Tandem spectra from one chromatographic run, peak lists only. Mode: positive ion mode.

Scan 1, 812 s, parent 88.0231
strong (>30%): 83.000 77.998 86.005 76.999

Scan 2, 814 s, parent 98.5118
strong (>30%): 87.003 96.010
medium (5-30%): 95.012 86.007 88.006
weak (<5%): 78.003 95.031

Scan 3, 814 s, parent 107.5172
strong (>30%): 93.020
medium (5-30%): 95.013 86.008 84.013 105.025 87.003 75.006 90.046

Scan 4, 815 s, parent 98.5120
strong (>30%): 87.004 96.009
medium (5-30%): 95.011 90.948 86.007 97.009

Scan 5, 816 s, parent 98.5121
strong (>30%): 96.010 87.004
medium (5-30%): 86.007 97.010
weak (<5%): 90.946

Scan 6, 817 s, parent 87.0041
strong (>30%): 75.010 80.519 76.515

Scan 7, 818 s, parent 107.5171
strong (>30%): 93.021 86.007
medium (5-30%): 95.011 84.014 105.028 102.024 94.021 96.029 94.007 96.007 75.010 95.897

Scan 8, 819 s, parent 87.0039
strong (>30%): 87.004 84.015

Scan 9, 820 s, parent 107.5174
strong (>30%): 93.021
medium (5-30%): 95.013 90.887 87.033 105.024 86.007 98.017
weak (<5%): 77.002 97.026 87.006 102.030 104.017

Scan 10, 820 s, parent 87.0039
strong (>30%): 84.013 75.010 87.003
medium (5-30%): 80.012

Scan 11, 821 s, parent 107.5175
strong (>30%): 93.021 95.012 84.016 86.007 87.005 105.032
medium (5-30%): 96.008 104.015 99.011 98.948 102.026 105.001 90.950

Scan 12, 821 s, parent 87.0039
strong (>30%): 75.012 84.016 85.027

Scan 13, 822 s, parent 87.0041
strong (>30%): 87.005 84.017
medium (5-30%): 76.515

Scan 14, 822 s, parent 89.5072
strong (>30%): 87.004

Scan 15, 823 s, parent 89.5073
strong (>30%): 87.004
medium (5-30%): 86.007
weak (<5%): 77.998

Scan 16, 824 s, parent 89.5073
strong (>30%): 87.004
weak (<5%): 86.007

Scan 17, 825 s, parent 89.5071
strong (>30%): 87.004
medium (5-30%): 86.006
weak (<5%): 77.998

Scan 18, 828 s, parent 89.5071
strong (>30%): 87.004
medium (5-30%): 86.006 78.000

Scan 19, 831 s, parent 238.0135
strong (>30%): 164.985 191.002 238.014
medium (5-30%): 195.017 177.008 131.002 177.993 146.969 163.970 203.936 216.981 190.973 182.982 136.968 201.866 115.963 196.969 168.976 149.015 209.018 226.944 165.991 118.956 151.991 234.929 144.951 149.945 181.990

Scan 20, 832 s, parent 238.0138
strong (>30%): 164.984 190.999
medium (5-30%): 177.995 207.994 151.973 165.988 166.990 195.021 238.011 163.978 213.925 128.986 168.931 207.957 191.993 155.979 181.986 201.872 210.981 169.023 188.917 160.991 207.943 231.937 232.978 180.018 206.941 217.936

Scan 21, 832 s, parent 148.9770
strong (>30%): 132.102 125.962 126.970 88.075 134.977 124.982 128.954 132.006 145.964 105.024 130.087 144.965

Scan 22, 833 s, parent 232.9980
strong (>30%): 192.980 164.985 209.982 191.975
medium (5-30%): 163.978 148.985 190.955 180.976 145.950 190.991 151.974 174.982 208.973 160.953 161.961 210.990 133.966 143.953 140.974 141.039 102.974 123.972 144.957 119.001 169.001 115.949 209.879 219.868

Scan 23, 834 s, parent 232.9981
strong (>30%): 192.980 164.983 209.982 191.973
medium (5-30%): 145.963 190.976 148.990 178.961 151.974 163.976 179.971 208.971 146.970 116.962 133.961 190.940 215.894 121.837 150.975 149.947 134.981 144.961 233.002 120.956 208.933 159.968 90.947 128.911

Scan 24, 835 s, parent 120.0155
strong (>30%): 120.013
medium (5-30%): 111.968 98.007 101.940 108.011 82.997 100.947 99.001 111.004 100.965 113.965 89.962

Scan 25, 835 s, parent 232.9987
strong (>30%): 192.979 164.984 209.983
medium (5-30%): 148.991 133.963 145.966 191.971 193.982 190.977 113.963 160.947 208.975 162.970 163.007 116.960 210.984 143.951 155.985 151.977 180.980 187.938 178.938 162.987 115.954 160.979 163.974 195.023 209.002

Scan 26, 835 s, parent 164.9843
strong (>30%): 84.959 164.984 125.992
medium (5-30%): 131.974 116.966 143.997 140.150 113.961 119.949 134.967 146.957 162.993 129.980 145.929 154.975 88.968 151.973 105.931 120.014 120.977 141.983 155.012 157.989 115.954 161.993 74.952 128.953 149.974

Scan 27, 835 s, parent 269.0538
strong (>30%): 195.018 177.009 149.013
medium (5-30%): 167.023 204.002 185.991 158.992 130.999 215.964 216.977 181.001 247.027 250.924 197.975 207.944 210.140 221.175 244.027 148.993 191.043 196.860 233.007 126.959 151.939 131.925 201.942 230.882 184.002

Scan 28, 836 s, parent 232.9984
strong (>30%): 192.980 164.985
medium (5-30%): 209.983 191.973 190.983 162.967 151.975 133.968 116.960 148.990 145.960 144.960 209.004 196.979 112.031 185.989 163.969 168.947 193.969 161.964 187.041 137.990 158.952 146.994 199.987 163.005 147.973 162.923

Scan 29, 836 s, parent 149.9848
strong (>30%): 131.977 140.948 132.104 138.059 88.014 126.976 147.000 112.028 131.090 128.985 134.036
medium (5-30%): 93.956 129.006 74.951 116.964 144.976 142.974 133.923 125.938

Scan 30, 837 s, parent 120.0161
strong (>30%): 120.014 107.006 108.014
medium (5-30%): 111.968 108.937 100.053 105.015 116.957 97.953 77.942 113.966 115.956 100.966 108.960

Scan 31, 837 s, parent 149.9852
strong (>30%): 140.951 82.073 120.026 105.025 146.981 108.963 138.008 114.092 115.038 121.970 130.965 132.063 102.944 134.063 145.968 132.095

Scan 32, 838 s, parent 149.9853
strong (>30%): 132.104 122.969 126.969 140.950 89.941 131.936 107.968 115.041 128.026 130.929 130.967
medium (5-30%): 105.067 105.963 131.968 132.955 107.951 108.960 119.019 106.027

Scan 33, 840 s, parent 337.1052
strong (>30%): 337.103
medium (5-30%): 282.905 164.982 274.850 217.864 229.836 321.867 145.051 296.988 176.939 241.954 293.938 335.168 182.926 241.902 313.882 198.900 242.937 310.876 236.892 192.988 213.931 226.897 261.894 266.953 217.159 220.882 232.965

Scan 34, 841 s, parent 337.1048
strong (>30%): 337.103
medium (5-30%): 311.929 312.874 149.007 189.897 200.796 269.866 327.922 207.865 267.909 239.018 247.047 260.873 314.238 238.011 244.950 310.912 314.204 318.942 215.909 292.963 298.298 222.850 333.127 141.957 253.884 274.948 295.935

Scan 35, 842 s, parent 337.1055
strong (>30%): 337.104
medium (5-30%): 164.991 306.940 230.963 152.058 237.953 93.016 263.943 85.102 208.993 309.356 254.959 189.061 214.943 239.902 254.849 184.977 206.996 285.976 313.960 320.290 211.862 217.934 218.871 228.945 275.019 292.913 155.976

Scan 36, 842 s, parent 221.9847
strong (>30%): 159.968 141.959 182.953 157.973 216.978
medium (5-30%): 221.983 182.988 113.961 97.968 198.966 164.984 177.002 200.970 149.021 132.974 170.951 164.946 177.982 137.968 158.970 180.117 202.941 116.969 188.961 147.030 197.961 177.866 195.010

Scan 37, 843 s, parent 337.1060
strong (>30%): 337.106
medium (5-30%): 201.862 295.018 270.952 279.909 241.885 295.363 155.002 246.934 284.943 261.937 151.007 279.891 300.012 330.901 111.045 237.956 294.808 335.222 148.987
weak (<5%): 131.003 234.874 264.053 270.851 329.405 335.077 187.882 240.028

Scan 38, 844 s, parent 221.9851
strong (>30%): 159.970
medium (5-30%): 97.970 113.963 141.961 149.012 177.985 200.962 216.980 180.990 182.981 182.954 84.961 198.975 174.992 176.041 149.992 144.962 121.035 153.023 157.968 186.006 177.006 131.973 175.050 115.980 135.024 152.945 139.961

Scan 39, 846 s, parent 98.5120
strong (>30%): 87.004 96.008
medium (5-30%): 78.000 95.012 97.011 89.123

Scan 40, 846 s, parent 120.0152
strong (>30%): 120.015
medium (5-30%): 111.008 107.011 99.856 96.993 108.017 114.014

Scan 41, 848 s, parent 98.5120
strong (>30%): 96.010 87.004
medium (5-30%): 90.938 86.023 78.000 97.007
weak (<5%): 96.082

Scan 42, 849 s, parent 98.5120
strong (>30%): 87.004 96.009
medium (5-30%): 86.002 86.979 95.012

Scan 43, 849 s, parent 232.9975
strong (>30%): 192.980 164.986 209.985 191.970 208.973 148.992
medium (5-30%): 145.966 190.982 163.976 115.954 132.961 136.957 205.977 151.979 166.987 141.985 209.958 193.960 116.963 199.966 210.932 113.966 133.965 150.969 154.992 162.989 170.979 204.011

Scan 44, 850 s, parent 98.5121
strong (>30%): 96.009 87.004
medium (5-30%): 87.032 87.124
weak (<5%): 95.013

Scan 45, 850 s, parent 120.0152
strong (>30%): 120.016
medium (5-30%): 107.004 107.138 111.007 110.013 91.947 104.956 88.968

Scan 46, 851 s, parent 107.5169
strong (>30%): 93.020
medium (5-30%): 86.004 77.003 75.010 84.010 105.017

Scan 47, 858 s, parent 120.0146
strong (>30%): 120.014
medium (5-30%): 111.009 105.011 114.014 107.008 111.969 78.987

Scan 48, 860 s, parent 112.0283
strong (>30%): 112.029 93.021
medium (5-30%): 97.011 99.022 84.014 109.019 106.017 88.016 106.969
weak (<5%): 90.015 90.947 89.001

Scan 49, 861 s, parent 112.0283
strong (>30%): 112.028
medium (5-30%): 99.022 102.028 88.027 98.009 93.021 97.034 97.009 88.950 75.010 82.980 96.990 90.015 100.944 88.003 104.952

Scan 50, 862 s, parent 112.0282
strong (>30%): 112.027 93.020
medium (5-30%): 99.020 100.011 102.024 81.010 106.016 87.000 109.044 90.944 97.023 79.017 97.008 107.010 88.950
weak (<5%): 75.008

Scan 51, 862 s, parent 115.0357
strong (>30%): 115.038
medium (5-30%): 74.937 90.948 104.013 84.003 88.951 105.029 97.101 96.007 95.974 108.959 74.951

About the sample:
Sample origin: Mus musculus
MS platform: Bruker impact HD (Q-TOF)
This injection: time: embryonic day 17.5; material: maternal liver
Study: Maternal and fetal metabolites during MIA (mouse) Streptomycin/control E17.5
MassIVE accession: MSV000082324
